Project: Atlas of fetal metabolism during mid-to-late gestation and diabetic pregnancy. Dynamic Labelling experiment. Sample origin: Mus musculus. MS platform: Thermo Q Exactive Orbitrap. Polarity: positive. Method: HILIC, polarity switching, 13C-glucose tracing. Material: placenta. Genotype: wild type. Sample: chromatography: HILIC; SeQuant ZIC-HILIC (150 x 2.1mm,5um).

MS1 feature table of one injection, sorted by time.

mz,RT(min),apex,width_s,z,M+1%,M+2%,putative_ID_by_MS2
79.0218,6.46,9.5e5,29,-,-,-,
276.1549,6.50,2.9e5,12,-,-,-,
193.0946,6.50,1.5e5,29,-,-,-,
137.0458,6.50,1.5e5,16,-,-,-,
212.0948,6.56,2.0e7,42,-,-,-,C7H18NO4S+
118.0864,6.56,2.1e6,19,1,6,-,
214.0906,6.56,9.5e5,42,-,-,-,
247.0573,6.56,3.5e5,13,-,-,-,
239.1386,6.56,1.7e5,29,1,10,-,
214.0984,6.56,1.6e5,42,-,-,-,
183.0863,6.56,1.3e5,13,-,-,-,
178.1072,6.56,1.3e5,19,-,-,-,
205.0682,6.61,4.8e5,19,1,12,5,
259.0920,6.61,4.3e5,13,1,17,-,
132.0655,6.61,2.4e5,16,-,-,-,
203.0150,6.61,1.9e5,16,-,-,-,
114.0915,6.61,1.8e5,16,1,7,-,
168.0766,6.61,1.3e5,13,-,-,-,
233.0628,6.67,5.0e5,16,1,19,11,
203.0525,6.67,2.8e5,23,1,13,-,
262.1281,6.67,2.0e5,13,1,25,-,
176.1280,6.72,1.3e6,13,1,8,-,C8H18NO3+
134.0811,6.72,2.2e5,10,-,-,-,
148.0967,6.72,1.4e5,17,-,-,-,
234.0767,6.78,1.5e6,44,1,6,6,
263.0733,6.78,4.3e5,16,1,13,4,
250.0505,6.78,2.4e5,122,-,-,-,
164.0292,6.78,2.1e5,16,-,-,-,
248.1124,6.78,1.5e5,13,-,-,-,
213.0982,6.84,1.5e6,42,-,-,-,
171.1126,6.84,7.3e5,26,-,-,-,C8H15N2O2+
314.0839,6.84,2.4e5,13,1,12,-,
252.1073,6.84,2.1e5,13,1,28,22,
229.1180,6.84,1.9e5,45,1,13,-,
129.0659,6.84,1.8e5,16,-,-,-,
282.1178,6.84,1.5e5,13,-,-,-,
304.0996,6.84,1.4e5,13,1,21,-,
120.0656,6.89,1.3e7,16,-,-,-,C4H10NO3+
74.0606,6.89,1.9e6,13,1,4,-,
332.0945,6.89,1.5e6,13,1,11,-,
274.0914,6.89,1.1e6,13,1,12,4,
310.1125,6.89,9.7e5,13,1,13,-,C11H20NO9+
292.1021,6.89,5.8e5,13,1,12,-,
191.1024,6.89,3.5e5,13,-,-,-,
103.0586,6.89,2.0e5,16,1,8,-,
348.0684,6.89,1.8e5,13,-,-,-,
543.1820,6.89,1.5e5,13,-,-,-,
212.0843,6.89,1.4e5,39,-,-,-,
84.0449,6.89,1.3e5,16,-,-,-,
188.1028,6.89,1.3e5,16,-,-,-,
247.1395,6.94,1.3e5,13,-,-,-,
156.0766,7.00,2.4e7,13,1,7,-,C6H9N3O2 [M+H]+
110.0715,7.00,7.3e6,16,1,5,-,
333.0856,7.00,5.6e5,13,-,-,-,
178.0585,7.00,3.2e5,10,-,-,-,
104.1075,7.00,2.6e5,13,-,-,-,
338.1814,7.00,2.6e5,16,1,14,-,
157.0737,7.00,2.6e5,16,-,-,-,
114.0915,7.00,1.8e5,95,-,-,-,
95.0608,7.00,1.5e5,150,-,-,-,
219.1336,7.00,1.2e5,13,-,-,-,
133.0734,7.05,3.5e5,16,-,-,-,
114.0659,7.05,2.2e5,13,-,-,-,
132.0663,7.11,5.2e6,16,1,6,-,
280.0913,7.11,2.7e6,13,1,9,-,C8H20NO6P [M+Na]+
198.1235,7.11,1.3e6,19,1,10,-,
154.1337,7.11,3.9e5,19,-,-,-,
86.0605,7.11,2.7e5,16,-,-,-,
469.1964,7.11,1.4e5,16,-,-,-,
114.0551,7.11,1.2e5,13,-,-,-,
258.1096,7.16,1.4e8,16,1,10,1,
104.1073,7.16,4.1e6,16,1,5,-,
132.0720,7.16,1.3e6,19,-,-,-,
79.0217,7.16,9.6e5,54,-,-,-,
93.0654,7.16,8.6e5,16,-,-,-,
284.1057,7.16,8.5e5,16,1,7,-,
515.2120,7.16,5.7e5,13,-,-,-,C16H41N2O12P2+
108.0114,7.16,4.9e5,13,-,-,-,
124.9987,7.16,4.0e5,16,-,-,-,
336.0865,7.16,3.0e5,22,-,-,-,
262.1021,7.16,2.7e5,16,-,-,-,
98.9835,7.16,1.6e5,16,-,-,-,
132.0766,7.21,2.4e8,16,1,5,-,
90.0554,7.21,7.0e6,16,1,6,2,
133.0737,7.21,2.9e6,12,1,3,-,
114.0664,7.21,1.8e6,12,1,4,-,
362.0828,7.21,8.7e5,16,1,11,-,
258.1208,7.21,8.0e5,16,-,-,-,
184.0731,7.21,7.5e5,16,-,-,-,C5H15NO4P+
259.1077,7.21,6.3e5,16,-,-,-,
261.1196,7.21,6.3e5,16,-,-,-,
389.1787,7.21,5.1e5,12,-,-,-,
343.1636,7.21,3.7e5,19,-,-,-,
115.0505,7.21,2.6e5,12,-,-,-,
125.0001,7.21,2.2e5,19,-,-,-,
258.1317,7.21,2.1e5,13,-,-,-,
361.0868,7.21,2.1e5,19,-,-,-,
283.1091,7.21,2.0e5,16,-,-,-,
215.0693,7.21,1.9e5,12,-,-,-,
361.1643,7.21,1.7e5,12,-,-,-,
446.1587,7.21,1.7e5,16,1,44,-,
71.0728,7.21,1.3e5,16,-,-,-,
126.0220,7.26,3.7e7,13,1,2,3,
230.0954,7.26,7.1e6,13,1,9,5,Ergothioneine; C9H15N3O2S [M+H]+
108.0116,7.26,1.6e6,9,-,-,-,
186.1057,7.26,1.1e6,15,1,6,-,
251.0361,7.26,1.1e6,13,-,-,-,
626.0795,7.26,4.0e5,13,-,-,-,
501.0650,7.26,3.6e5,13,-,-,-,
127.0213,7.26,2.7e5,13,-,-,-,
376.0503,7.26,2.5e5,13,-,-,-,
167.0482,7.26,2.4e5,15,-,-,-,
876.1078,7.26,1.5e5,13,-,-,-,
751.0925,7.26,1.3e5,9,-,-,-,
127.0326,7.26,1.3e5,13,-,-,-,
147.0760,7.31,8.3e6,16,-,-,-,C5H10N2O3 [M+H]+
129.0660,7.31,3.6e5,16,-,-,-,
110.0715,7.36,6.8e5,10,-,-,-,
773.0759,7.36,3.0e5,22,-,-,-,
148.0037,7.36,1.7e5,32,-,-,-,
523.0464,7.36,1.5e5,22,-,-,-,
217.1291,7.36,1.3e5,13,-,-,-,
130.0499,7.42,2.6e7,19,1,16,15,
147.0762,7.42,2.4e7,16,1,15,13,C5H10N2O3 [M+H]+
85.0482,7.42,2.4e5,19,-,-,-,
86.0515,7.42,2.1e5,13,-,-,-,
133.0601,7.47,1.6e6,22,-,-,-,
101.0713,7.47,9.0e5,19,1,13,12,C4H9N2O+
150.0862,7.47,8.8e5,16,-,-,-,
169.0581,7.47,7.4e5,13,1,15,14,
134.0631,7.47,3.0e5,16,-,-,-,
151.0895,7.47,2.2e5,16,-,-,-,
151.0475,7.47,2.1e5,16,-,-,-,
148.0734,7.47,2.1e5,19,1,20,-,
189.1231,7.47,1.5e5,16,-,-,-,
152.0315,7.47,1.3e5,13,-,-,-,
169.9855,7.47,1.3e5,13,-,-,-,
146.0923,7.52,2.4e6,13,1,5,1,
160.1078,7.52,3.6e5,9,-,-,-,
171.0762,7.52,2.1e5,22,1,20,-,
348.0696,7.57,2.6e6,16,1,11,3,
123.0554,7.57,4.3e5,10,1,16,-,
190.1183,7.57,3.5e5,32,1,8,-,
155.0425,7.57,2.1e5,16,-,-,-,
370.0514,7.57,1.9e5,19,1,14,-,
173.0919,7.57,1.4e5,19,-,-,-,
559.1569,7.63,5.0e5,19,1,23,5,
136.0617,7.63,1.8e5,19,-,-,-,
686.0966,7.63,1.7e5,16,1,27,-,
426.0465,7.63,1.2e5,19,1,13,-,
664.1149,7.69,2.0e6,16,1,27,10,
123.0554,7.69,1.1e6,16,1,6,-,
90.0554,7.69,3.9e5,16,-,-,-,
332.5610,7.69,2.6e5,16,2,29,-,
104.0709,7.74,1.7e6,16,1,5,-,
118.0864,7.74,1.2e6,45,-,-,-,
348.0890,7.74,7.1e5,19,1,12,2,
87.0445,7.74,7.1e5,16,1,6,-,
290.0865,7.74,6.2e5,16,1,11,-,C11H16NO8+
86.0605,7.74,5.4e5,16,1,5,-,
326.1074,7.74,4.8e5,16,1,12,2,
288.0741,7.74,3.6e5,19,1,21,6,
308.0971,7.74,2.7e5,16,1,10,-,
159.1126,7.74,1.6e5,16,1,12,-,
294.0942,7.74,1.4e5,19,-,-,-,
212.0842,7.74,1.2e5,61,-,-,-,
219.0971,7.79,2.6e5,16,1,17,9,
152.0487,7.85,1.0e6,13,-,-,-,
106.0501,7.85,4.9e5,16,1,6,-,
168.0435,7.85,4.2e5,13,-,-,-,
473.1185,7.85,2.0e5,16,1,17,-,
190.0707,7.85,1.4e5,19,1,16,15,
227.1134,7.85,1.3e5,13,-,-,-,
308.0901,7.90,1.9e5,19,-,-,-,
568.1834,7.90,1.8e5,22,1,23,6,
76.0399,7.90,1.4e5,19,-,-,-,
148.0603,7.95,1.1e7,19,-,-,-,
118.0612,7.95,6.2e6,13,1,4,-,C3H8N3O2+
130.0499,7.95,4.5e6,16,-,-,-,
149.0637,7.95,2.3e6,19,-,-,-,
150.0670,7.95,1.8e6,19,-,-,-,
102.0553,7.95,1.3e6,19,-,-,-,
84.0449,7.95,9.8e5,16,-,-,-,
216.0627,7.95,9.2e5,16,1,6,-,
131.0532,7.95,9.2e5,16,-,-,-,
132.0565,7.95,8.4e5,16,-,-,-,
238.0446,7.95,5.7e5,13,1,5,-,
151.0703,7.95,4.4e5,16,1,3,6,
329.1481,7.95,3.2e5,13,1,10,-,
103.0586,7.95,2.4e5,16,1,13,10,
85.0482,7.95,2.0e5,13,-,-,-,
198.0523,7.95,1.2e5,16,-,-,-,
159.0763,8.05,3.8e6,16,1,17,6,C6H11N2O3+
176.1029,8.05,2.7e6,16,1,17,5,Citrulline; C6H13N3O3 [M+H]+
198.0846,8.05,4.6e5,13,1,17,-,
113.0711,8.05,3.6e5,16,1,16,-,
192.0240,8.05,1.6e5,19,1,18,18,
115.0868,8.05,1.2e5,16,-,-,-,
88.0397,8.11,1.2e5,10,-,-,-,
184.0843,8.16,1.5e5,19,-,-,-,
